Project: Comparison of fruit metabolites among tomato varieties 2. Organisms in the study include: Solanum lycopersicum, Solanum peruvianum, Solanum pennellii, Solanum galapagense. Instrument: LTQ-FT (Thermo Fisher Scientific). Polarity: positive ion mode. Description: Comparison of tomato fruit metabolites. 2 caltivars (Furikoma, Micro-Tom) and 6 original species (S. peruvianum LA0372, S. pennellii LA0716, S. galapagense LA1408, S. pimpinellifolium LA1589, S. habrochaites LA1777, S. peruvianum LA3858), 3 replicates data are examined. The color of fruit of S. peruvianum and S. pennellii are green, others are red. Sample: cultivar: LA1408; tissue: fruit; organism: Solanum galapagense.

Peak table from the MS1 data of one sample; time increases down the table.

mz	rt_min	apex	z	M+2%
379.040	50.31	7.8e4	1	-
1139.616	50.31	1.3e4	-	-
540.940	50.34	1.5e4	-	-
438.380	50.46	1.5e4	-	-
1123.716	50.46	9.6e3	-	-
541.283	50.49	3.0e4	-	-
810.900	50.49	2.0e4	-	-
540.604	50.49	1.7e4	-	-
1103.706	50.49	1.4e4	-	-
381.036	50.52	2.7e4	-	-
382.030	50.52	1.8e4	-	-
266.233	50.52	1.6e4	-	-
249.206	50.52	1.4e4	-	-
791.564	50.52	1.2e4	-	-
624.521	50.52	1.0e4	-	-
1140.620	50.52	8.3e3	-	-
1102.663	50.52	8.2e3	-	-
609.312	50.52	6.2e3	-	-
1123.753	50.52	6.1e3	-	-
811.922	50.55	2.3e4	-	-
215.851	50.55	1.2e4	-	-
759.576	50.55	9.7e3	1	-
235.176	50.55	9.0e3	-	-
790.562	50.61	2.3e4	-	-
415.198	50.64	1.1e4	-	-
239.212	50.64	6.3e3	-	-
1101.660	50.67	1.0e4	-	-
1120.738	50.67	7.7e3	-	-
769.559	50.67	7.2e3	-	-
758.559	50.67	5.6e3	-	-
236.184	50.70	1.0e5	-	-
810.379	50.70	9.8e3	-	-
553.263	50.70	8.3e3	-	-
610.304	50.73	7.8e3	-	-
1139.695	50.73	5.0e3	-	-
377.042	50.76	8.9e4	-	-
781.585	50.76	1.0e4	-	-
610.214	50.79	6.0e3	-	-
308.001	50.85	2.6e4	-	-
469.348	50.88	9.1e3	-	-
